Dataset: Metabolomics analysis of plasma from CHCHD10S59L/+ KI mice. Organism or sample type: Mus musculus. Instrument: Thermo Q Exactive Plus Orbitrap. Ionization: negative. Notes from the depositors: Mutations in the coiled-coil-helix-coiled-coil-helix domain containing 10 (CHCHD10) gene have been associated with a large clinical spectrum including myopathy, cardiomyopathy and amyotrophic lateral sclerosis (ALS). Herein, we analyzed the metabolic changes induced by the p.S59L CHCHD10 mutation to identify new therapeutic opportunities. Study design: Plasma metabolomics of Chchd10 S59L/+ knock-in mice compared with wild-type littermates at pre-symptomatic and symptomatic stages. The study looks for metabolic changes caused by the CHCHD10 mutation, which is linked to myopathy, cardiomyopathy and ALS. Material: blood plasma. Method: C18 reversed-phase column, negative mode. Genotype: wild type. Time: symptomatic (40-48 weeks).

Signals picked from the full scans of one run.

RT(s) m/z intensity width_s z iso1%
372 146.960 2.8e5 61 - -
372 270.121 5.0e5 3 1 11
373 118.926 3.0e5 3 - -
373 117.918 2.3e5 14 - -
374 215.082 1.9e5 3 - -
374 295.140 2.1e5 3 - -
374 146.053 4.2e5 57 - -
375 168.066 2.7e5 4 - -
375 279.139 2.7e5 3 1 11
375 131.070 2.0e5 4 - -
376 118.926 3.0e5 3 - -
376 259.130 4.8e5 3 1 13
376 115.039 2.2e5 2 - -
376 289.974 3.2e5 60 - -
377 115.039 2.3e5 30 - -
377 202.108 3.2e5 3 1 11
377 117.918 2.1e5 4 - -
377 167.032 8.1e5 43 - -
378 156.066 5.8e5 4 1 11
378 102.956 4.8e5 60 - -
378 134.864 2.9e5 69 - -
378 180.030 2.4e5 4 1 11
378 248.961 1.9e5 1 - -
380 101.060 4.6e5 56 - -
380 158.081 4.1e5 5 - -
380 96.968 3.6e5 147 - -
380 118.926 3.0e5 3 - -
381 118.926 3.0e5 1 - -
383 224.129 1.9e5 3 1 18
383 90.932 2.2e5 109 - -
384 144.045 6.5e5 5 - -
385 146.938 2.2e5 108 - -
386 132.867 5.1e5 60 - -
386 231.932 4.3e5 307 - -
386 190.928 3.1e5 108 - -
386 118.926 2.9e5 4 - -
387 199.061 2.0e5 4 - -
387 118.926 2.8e5 1 - -
390 281.112 2.4e5 4 1 14
390 287.162 4.1e5 3 - -
391 219.087 6.9e5 26 1 11
391 118.926 2.9e5 5 - -
392 99.925 7.6e5 118 - -
392 285.182 2.0e5 3 1 15
392 227.104 3.4e5 5 1 13
393 118.926 2.9e5 1 - -
394 118.926 2.8e5 1 - -
395 226.070 2.8e5 4 1 11
395 519.319 3.9e5 3 1 27
395 244.119 4.1e5 3 1 10
396 337.144 1.2e6 3 1 14
396 215.868 7.9e5 106 - -
396 217.865 5.1e5 106 - -
396 118.926 2.8e5 2 - -
396 227.894 2.1e5 108 - -
396 157.862 3.6e5 107 - -
398 144.922 8.5e5 132 - -
398 136.871 3.2e5 81 - -
398 134.874 2.7e5 107 - -
398 118.926 2.8e5 3 - -
399 269.067 5.3e5 4 - -
400 136.871 3.1e5 13 - -
401 118.926 3.0e5 2 - -
404 118.926 2.9e5 3 - -
404 202.108 4.6e5 5 1 12
405 118.926 2.9e5 1 - -
406 328.163 4.5e5 3 1 12
406 139.039 2.9e5 27 - -
406 289.050 2.6e5 3 - -
406 321.149 1.1e6 3 1 13
406 372.974 2.7e5 4 1 15
406 250.033 1.0e6 3 1 10
406 122.024 3.3e5 4 - -
406 206.043 2.4e5 4 - -
406 272.016 2.3e5 3 1 10
406 281.972 2.2e5 3 - -
407 123.031 6.7e5 3 - -
407 312.004 2.0e5 3 - -
407 314.209 2.5e5 3 1 18
408 304.106 2.1e5 3 1 14
408 299.141 2.6e5 4 1 22
409 118.926 2.9e5 5 - -
411 211.918 1.9e5 63 - -
411 118.926 2.8e5 2 - -
411 127.039 6.4e5 4 1 9
412 371.099 3.0e5 4 1 17
413 216.981 4.7e5 8 1 10
413 146.960 3.1e5 38 - -
414 226.108 2.5e5 5 - -
414 210.059 2.2e5 4 1 15
414 157.011 2.1e5 108 - -
414 244.119 7.5e5 8 1 14
415 291.900 2.1e5 4 - -
415 279.102 2.4e5 4 1 13
415 146.960 3.1e5 11 - -
415 242.944 2.9e5 60 - -
416 118.926 2.7e5 4 - -
416 136.871 3.1e5 13 1 9
416 251.114 2.8e5 8 - -
416 164.926 3.5e5 105 - -
417 293.115 1.1e6 4 1 15
418 343.995 6.1e5 1 - -
419 118.926 2.8e5 3 - -
419 143.070 2.6e5 4 1 13
420 482.180 3.5e5 3 1 23
420 226.070 2.2e5 4 - -
421 206.045 3.2e5 4 - -
422 311.173 2.3e5 3 1 21
422 118.926 3.0e5 3 - -
423 246.992 2.7e5 9 1 10
423 177.956 2.2e5 71 - -
425 189.989 7.6e5 10 - -
425 109.028 6.3e5 11 1 10
425 190.982 5.9e5 10 - -
426 447.079 5.6e5 4 - -
426 214.027 5.1e5 4 - -
426 77.038 4.2e5 3 - -
426 155.865 2.7e5 3 - -
426 482.978 2.6e5 3 - -
426 160.040 2.2e5 4 - -
426 179.047 1.2e6 4 - -
426 340.984 1.0e6 5 - -
426 148.039 9.4e5 4 1 10
426 395.065 7.1e5 3 1 20
426 483.971 6.4e5 3 - -
426 440.032 5.4e5 3 1 28
426 580.132 5.3e5 3 1 27
426 61.987 4.5e5 56 - -
426 153.868 4.2e5 3 - -
426 502.032 3.8e5 3 - -
426 574.115 2.8e5 2 1 41
426 294.979 2.6e5 6 - -
427 322.974 7.3e5 5 - -
427 441.062 7.1e5 3 - -
427 317.969 5.8e5 5 1 22
427 257.819 3.3e5 3 - -
427 456.026 3.1e5 3 1 45
427 318.979 2.7e5 4 - -
427 635.085 2.5e5 3 - -
427 400.901 2.0e5 4 - -
427 368.979 1.1e6 5 1 13
427 197.807 9.0e5 3 - -
427 355.000 8.9e5 5 1 16
427 195.810 6.9e5 4 - -
427 132.044 5.2e5 4 - -
427 199.805 4.3e5 3 - -
427 339.896 3.9e5 3 - -
427 290.065 3.0e5 6 - -
427 160.841 2.8e5 7 - -
427 398.904 2.3e5 4 - -
427 474.037 2.3e5 4 - -
427 481.975 9.8e5 3 - -
427 313.915 7.7e5 5 - -
427 311.918 6.9e5 5 - -
427 315.913 4.8e5 5 1 16
427 488.053 3.2e5 4 1 28
427 255.822 3.0e5 3 - -
427 320.927 3.0e5 5 - -
427 260.974 2.8e5 3 - -
427 336.898 2.5e5 3 - -
427 331.990 2.1e5 5 - -
428 220.065 3.1e5 3 - -
428 118.926 3.1e5 6 - -
428 314.026 5.9e5 6 - -
428 262.012 4.9e5 7 - -
428 348.922 8.3e5 5 1 12
428 306.979 5.8e5 3 1 14
428 334.943 2.0e5 5 - -
429 375.997 3.7e5 6 - -
429 358.951 2.2e5 3 - -
429 263.029 2.7e5 6 - -
429 344.971 2.0e5 4 - -
429 122.893 3.9e5 46 - -
429 157.862 3.2e5 47 - -
429 209.833 2.1e5 10 - -
430 207.836 5.7e5 25 - -
430 205.839 5.2e5 17 - -
430 134.874 2.8e5 48 - -
430 234.077 2.6e5 4 1 25
430 159.859 2.1e5 43 - -
430 215.868 7.1e5 50 - -
430 217.865 5.0e5 49 - -
431 119.034 4.7e5 22 - -
431 99.925 8.6e5 47 - -
431 178.977 1.9e5 88 - -
432 225.897 4.6e5 73 - -
434 239.903 3.4e5 88 - -
434 118.926 2.9e5 4 - -
434 198.936 4.8e5 71 - -
434 136.871 3.3e5 47 - -
434 197.902 2.2e5 49 - -
435 118.926 2.8e5 2 - -
436 244.119 6.6e5 6 1 13
436 252.088 3.0e5 4 - -
437 201.076 3.7e5 19 - -
437 226.108 2.5e5 6 1 16
437 314.173 3.1e5 3 1 16
438 118.926 2.7e5 3 - -
438 111.080 2.0e5 3 - -
439 240.085 1.1e6 3 1 10
